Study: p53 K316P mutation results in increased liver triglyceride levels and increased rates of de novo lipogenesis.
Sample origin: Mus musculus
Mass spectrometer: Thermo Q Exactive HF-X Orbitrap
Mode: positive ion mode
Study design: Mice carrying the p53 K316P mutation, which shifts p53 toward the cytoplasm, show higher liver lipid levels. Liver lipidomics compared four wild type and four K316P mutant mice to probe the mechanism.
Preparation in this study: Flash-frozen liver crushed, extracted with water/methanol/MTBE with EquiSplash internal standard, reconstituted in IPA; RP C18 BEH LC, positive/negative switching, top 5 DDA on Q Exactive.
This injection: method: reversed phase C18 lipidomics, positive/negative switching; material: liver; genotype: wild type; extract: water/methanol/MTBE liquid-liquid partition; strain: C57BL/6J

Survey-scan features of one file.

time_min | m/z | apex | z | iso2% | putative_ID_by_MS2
1.64 | 336.2507 | 3.1e7 | 1 | - | C18H35NNaO3+
1.96 | 320.2558 | 5.4e7 | 1 | 2 |
1.98 | 280.2634 | 5.8e7 | 1 | 2 | C18H34NO+
2.00 | 279.2318 | 6.5e7 | 1 | 2 | C18H31O2+
2.02 | 296.2583 | 1.2e8 | 1 | 2 | C18H34NO2+
2.04 | 319.2436 | 3.4e7 | 1 | - |
2.13 | 318.2403 | 1.7e8 | - | - |
2.34 | 568.3399 | 3.7e7 | 1 | 6 | LPC 22:6, C30H50NO7P [M+H]+
2.48 | 544.3400 | 7.3e7 | 1 | 6 | LPC 20:4, C28H50NO7P [M+H]+
2.57 | 520.3401 | 1.2e8 | 1 | 5 | LPC 18:2, C26H50NO7P [M+H]+
3.37 | 522.3556 | 5.4e7 | 1 | - | LPC 18:1, C26H52NO7P [M+H]+
3.44 | 496.3397 | 6.5e8 | 1 | 5 |
3.49 | 637.3052 | 5.0e8 | 1 | 8 |
3.49 | 659.2871 | 4.6e7 | 1 | 7 |
3.51 | 581.2426 | 6.0e7 | 1 | 6 |
3.51 | 654.3317 | 4.0e7 | 1 | 8 |
3.56 | 529.3994 | 4.8e7 | 1 | 5 |
4.57 | 256.2635 | 9.9e7 | 1 | 1 |
4.74 | 524.3712 | 4.7e8 | 1 | 6 |
4.76 | 282.2790 | 5.9e8 | 1 | 2 |
4.76 | 563.5510 | 1.1e8 | 1 | 8 | C36H71N2O2+
4.76 | 1047.7349 | 4.0e7 | 1 | 20 | C52H109N2O14P2+
4.76 | 265.2526 | 3.3e7 | 1 | 2 | C18H33O+
5.99 | 284.2948 | 1.5e8 | 1 | 2 |
7.56 | 874.7846 | 3.2e7 | 1 | - |
7.56 | 872.7701 | 3.1e7 | 1 | - |
8.14 | 828.5541 | 5.0e7 | 1 | 16 | PC 40:9, C48H78NO8P [M+H]+
8.24 | 778.5381 | 3.3e7 | 1 | 14 | PC 36:6, C44H76NO8P [M+H]+
8.55 | 854.5688 | 6.3e8 | 1 | 17 | C50H81NO8P+
8.55 | 778.5377 | 2.0e8 | 1 | - | PC 36:6, C44H76NO8P [M+H]+
8.55 | 754.5375 | 1.1e8 | 1 | 13 |
8.55 | 876.5507 | 5.6e7 | 1 | 17 |
8.58 | 780.5531 | 1.1e9 | 1 | 12 | PC 36:5, C44H78NO8P [M+H]+
8.58 | 802.5352 | 8.2e7 | 1 | - | C44H78NO8P [M+Na]+
8.58 | 1560.0998 | 3.5e7 | 1 | 47 |
8.60 | 1584.0999 | 5.6e7 | 1 | 53 |
8.63 | 804.5532 | 1.5e9 | 1 | 14 | PC 38:7, C46H78NO8P [M+H]+
8.63 | 826.5351 | 1.3e8 | 1 | 15 | C46H78NO8P [M+Na]+
8.63 | 1608.0995 | 5.2e7 | 1 | 49 |
8.63 | 842.5092 | 3.1e7 | 1 | 20 | C46H78KNO8P+
8.72 | 531.4075 | 1.9e8 | 1 | 5 |
8.72 | 553.3893 | 1.2e8 | 1 | 6 |
8.76 | 569.3848 | 2.9e7 | 1 | - |
8.79 | 830.5692 | 2.7e9 | 1 | 16 |
8.79 | 852.5508 | 1.7e8 | 1 | - |
8.79 | 1660.1324 | 1.2e8 | 1 | 60 |
8.79 | 868.5250 | 3.8e7 | 1 | 19 |
8.83 | 754.5378 | 3.1e8 | 1 | 12 |
8.83 | 768.5535 | 3.5e7 | 1 | 11 |
8.85 | 762.5067 | 2.4e8 | 1 | 12 | PE 38:7, C43H72NO8P [M+H]+
8.85 | 621.4878 | 1.1e8 | 1 | - |
8.85 | 1610.1174 | 7.6e7 | 1 | - |
8.90 | 780.5537 | 2.6e9 | 1 | 14 | PC 36:5, C44H78NO8P [M+H]+
8.90 | 802.5356 | 1.7e8 | 1 | - | C44H78NO8P [M+Na]+
8.90 | 1560.1015 | 1.4e8 | 1 | - |
8.90 | 701.5588 | 5.0e7 | 1 | 10 | SM 34:2;O2, C39H77N2O6P [M+H]+
8.90 | 1584.1006 | 4.7e7 | 1 | - |
8.90 | 818.5099 | 3.9e7 | 1 | 15 | C44H78KNO8P+
8.92 | 804.5535 | 4.7e8 | 1 | - | PC 38:7, C46H78NO8P [M+H]+
8.92 | 826.5361 | 3.5e7 | 1 | - |
8.97 | 730.5376 | 6.1e8 | 1 | 11 | PC 32:2, C40H76NO8P [M+H]+
8.97 | 856.5845 | 1.2e8 | 1 | 16 | PC 42:9, C50H82NO8P [M+H]+
8.97 | 752.5201 | 4.4e7 | 1 | - | C40H76NO8P [M+Na]+
8.99 | 792.5534 | 1.8e8 | 1 | 13 | C45H79NO8P+
8.99 | 788.5220 | 1.5e8 | 1 | 15 |
8.99 | 828.5509 | 7.4e7 | 1 | - |
8.99 | 647.5029 | 6.5e7 | 1 | 13 | C41H68NaO4+
8.99 | 808.5125 | 4.1e7 | 1 | - | C44H75NO10P+
9.01 | 1486.0863 | 3.4e7 | 1 | 45 |
9.03 | 1612.1317 | 3.7e8 | 1 | 53 |
9.06 | 806.5690 | 4.5e9 | 1 | 15 | PC 38:6, C46H80NO8P [M+H]+
9.06 | 1562.1157 | 5.2e8 | 1 | - |
9.06 | 599.5031 | 2.0e8 | 1 | - |
9.06 | 1566.1323 | 2.8e7 | - | - |
9.08 | 756.5534 | 3.0e9 | 1 | 12 | PC 34:3, C42H78NO8P [M+H]+
9.08 | 1512.1006 | 1.9e8 | 1 | 46 |
9.08 | 818.5687 | 6.8e7 | 1 | 12 | C47H81NO8P+
9.10 | 625.5189 | 1.5e8 | 1 | 10 | C41H70O5 [M+H-H2O]+
9.10 | 1586.1169 | 1.1e8 | 1 | - |
9.12 | 780.5537 | 1.8e9 | 1 | - | PC 36:5, C44H78NO8P [M+H]+
9.12 | 738.5068 | 2.3e8 | 1 | 11 |
9.12 | 1536.1015 | 1.7e8 | 1 | - |
9.12 | 597.4879 | 1.3e8 | 1 | - |
9.12 | 1560.1013 | 6.8e7 | 1 | - |
9.15 | 762.5068 | 5.1e7 | 1 | - |
9.15 | 778.5361 | 5.1e7 | 1 | - | C42H78NO8P [M+Na]+
9.15 | 802.5349 | 3.6e7 | 1 | - | C44H78NO8P [M+Na]+
9.19 | 1538.1145 | 1.7e8 | 1 | 48 |
9.19 | 1588.1292 | 1.0e8 | 1 | 49 |
9.21 | 782.5689 | 6.0e9 | 1 | 13 |
9.21 | 1564.1311 | 7.1e8 | 1 | 51 |
9.21 | 804.5514 | 1.1e8 | 1 | - |
9.23 | 601.5188 | 7.4e7 | 1 | 11 | C39H70O5 [M+H-H2O]+
9.23 | 1614.1478 | 6.7e7 | 1 | 51 |
9.25 | 1546.0852 | 3.1e7 | 1 | 57 |
9.28 | 768.5537 | 3.0e8 | 1 | 13 |
9.28 | 764.5220 | 2.3e8 | 1 | 14 | PE 38:6, C43H74NO8P [M+H]+
9.28 | 623.5032 | 1.2e8 | 1 | - | C41H67O4+
9.28 | 689.5588 | 6.3e7 | 1 | 10 |
9.28 | 1550.1177 | 3.8e7 | 1 | 49 |
9.30 | 714.5064 | 8.2e7 | 1 | 10 | PE 34:3, C39H72NO8P [M+H]+
9.30 | 573.4878 | 6.2e7 | 1 | - |
9.30 | 784.5138 | 3.5e7 | 1 | 44 |
9.32 | 794.5692 | 2.5e8 | 1 | 14 | C45H80NO8P [M+H]+
9.34 | 575.5032 | 1.2e8 | 1 | 10 | C37H67O4+
9.34 | 738.5066 | 8.8e7 | 1 | - |
9.34 | 597.4878 | 5.5e7 | 1 | - | C37H66NaO4+
9.34 | 778.5356 | 4.1e7 | 1 | - |
9.37 | 1512.1007 | 4.4e7 | 1 | 45 |
9.39 | 1562.1158 | 3.3e8 | 1 | 60 |
9.41 | 744.5535 | 8.3e7 | 1 | 13 | C41H79NO8P+
9.41 | 740.5212 | 3.4e7 | - | - | PE 36:4, C41H74NO8P [M+H]+
9.46 | 806.5692 | 1.2e10 | 1 | 15 | C46H81NO8P+
9.46 | 1612.1322 | 2.2e9 | 1 | 57 |
9.46 | 1550.1161 | 3.8e7 | 1 | 49 |
9.50 | 1638.1479 | 8.6e8 | 1 | 58 |
9.52 | 832.5849 | 2.9e9 | 1 | 15 | PC 40:7, C48H82NO8P [M+H]+
9.52 | 1664.1637 | 1.4e8 | 1 | 55 |
9.52 | 1576.1319 | 4.8e7 | 1 | 64 |
9.52 | 1634.1129 | 3.3e7 | 1 | 84 |
9.54 | 828.5514 | 3.3e8 | 1 | 17 |
9.54 | 770.5692 | 1.8e8 | 1 | 12 | C43H81NO8P+
9.54 | 854.5665 | 1.1e8 | 1 | 16 | C48H82NO8P [M+Na]+
9.54 | 844.5254 | 5.7e7 | 1 | 28 | C46H80KNO8P+
9.54 | 792.5904 | 4.1e7 | 1 | - |
9.56 | 858.6005 | 3.3e8 | 1 | 17 | PC 42:8, C50H84NO8P [M+H]+
9.56 | 570.5473 | 6.1e7 | 1 | - |
9.59 | 792.5531 | 1.4e8 | 1 | - |
9.59 | 796.5842 | 4.5e7 | 1 | 18 | C45H83NO8P+
9.59 | 818.5686 | 3.0e7 | 1 | - |
9.61 | 1570.0845 | 7.4e7 | 1 | - |
9.61 | 651.5332 | 6.6e7 | 1 | - |
9.61 | 786.5041 | 6.1e7 | 1 | - |
9.63 | 764.5220 | 2.5e9 | 1 | 13 |
9.63 | 623.5031 | 1.2e9 | 1 | 11 |
9.63 | 1528.0377 | 8.2e8 | 1 | 53 |
9.63 | 706.5377 | 1.3e8 | 1 | 11 | C38H76NO8P [M+H]+
9.63 | 1588.1327 | 9.5e7 | 1 | - |
9.65 | 1554.0534 | 1.3e8 | 1 | 52 |
9.67 | 1546.0850 | 3.4e8 | 1 | 50 |
9.70 | 649.5185 | 1.1e8 | 1 | - |
9.72 | 782.5689 | 1.1e10 | 1 | - |
9.72 | 1564.1320 | 2.1e9 | 1 | 49 |
9.72 | 790.5372 | 3.1e8 | 1 | - | PE 40:7, C45H76NO8P [M+H]+
9.72 | 1514.1158 | 1.5e8 | 1 | - |
9.72 | 1572.1001 | 1.4e8 | 1 | 55 |
9.74 | 1590.1471 | 7.8e8 | 1 | 55 |
9.76 | 808.5844 | 3.1e9 | 1 | 14 |
9.76 | 703.5740 | 3.7e8 | 1 | 10 |
9.76 | 732.5531 | 3.0e8 | 1 | 12 |
9.76 | 1616.1624 | 1.5e8 | 1 | 46 |
9.76 | 1485.1376 | 8.6e7 | 1 | 42 |
9.76 | 1511.1527 | 3.5e7 | 1 | - |
9.76 | 804.5520 | 2.9e7 | 1 | - |
9.78 | 738.6459 | 5.0e7 | 1 | - |
9.78 | 833.5876 | 3.3e7 | - | - |
9.80 | 1540.1317 | 6.1e8 | 1 | - |
9.80 | 834.6001 | 2.3e8 | 1 | 16 |
9.80 | 836.5430 | 1.2e8 | 1 | 15 | PS 40:6, C46H78NO10P [M+H]+
9.80 | 651.5334 | 7.1e7 | 1 | - |
9.80 | 1490.1151 | 4.8e7 | 1 | 53 |
9.80 | 1522.0803 | 2.8e7 | 1 | - |
9.83 | 780.5512 | 3.1e7 | 1 | - | C42H80NO8P [M+Na]+
9.85 | 627.5345 | 5.0e8 | 1 | 13 |
9.85 | 820.5843 | 5.7e7 | 1 | - | C47H83NO8P+
9.87 | 758.5692 | 1.2e10 | 1 | 12 | PC 34:2, C42H80NO8P [M+H]+
9.87 | 1516.1327 | 3.3e9 | 1 | 45 |
9.87 | 1645.1272 | 9.0e7 | 1 | 55 |
9.87 | 887.5639 | 7.7e7 | 1 | 19 |
9.87 | 904.5907 | 6.7e7 | 1 | 21 |
9.87 | 1774.1196 | 2.9e7 | 1 | 67 |
9.89 | 1542.1463 | 8.5e8 | 1 | 48 |
9.91 | 1627.0798 | 4.9e7 | 1 | 61 |
9.93 | 1498.0853 | 1.7e8 | 1 | 44 |
9.93 | 1653.0948 | 3.1e7 | 1 | 52 |
9.95 | 740.5221 | 8.9e8 | 1 | - |
9.95 | 599.5032 | 4.9e8 | 1 | 10 |
9.95 | 1506.0535 | 3.8e8 | 1 | 49 |
9.95 | 1480.0377 | 1.7e8 | 1 | 46 |
9.95 | 1524.1005 | 1.6e8 | 1 | 57 |
9.97 | 766.5376 | 1.2e9 | 1 | 14 | PE 38:5, C43H76NO8P [M+H]+
9.97 | 625.5189 | 6.3e8 | 1 | - | C41H69O4+
9.97 | 1532.0693 | 2.6e8 | 1 | 45 |
9.97 | 577.5188 | 6.4e7 | 1 | 11 | C37H69O4+
9.97 | 1550.1163 | 5.9e7 | 1 | - |
9.97 | 792.5902 | 4.2e7 | 1 | - |
9.97 | 818.6057 | 3.8e7 | 1 | - | PC O-40:7, C48H84NO7P [M+H]+
9.99 | 808.5847 | 1.0e9 | 1 | - |
10.01 | 603.5344 | 1.6e8 | 1 | 10 |
10.01 | 792.5527 | 4.1e7 | 1 | - |
10.04 | 1592.1635 | 1.3e8 | 1 | - |
10.06 | 784.5848 | 7.5e9 | 1 | 13 |
10.06 | 1568.1629 | 8.7e8 | 1 | 49 |
10.06 | 1594.1767 | 2.2e8 | 1 | 39 |
10.06 | 812.5434 | 2.2e8 | 1 | 15 | C44H79NO10P+
10.06 | 748.5273 | 9.1e7 | 1 | - |
10.08 | 810.5999 | 1.1e9 | 1 | 14 | PC 38:4, C46H84NO8P [M+H]+
10.08 | 1500.1005 | 9.9e7 | 1 | 52 |
10.08 | 766.5746 | 9.1e7 | 1 | - | C44H81NO7P+
10.08 | 705.5901 | 6.6e7 | 1 | 13 | SM 34:0;O2, C39H81N2O6P [M+H]+
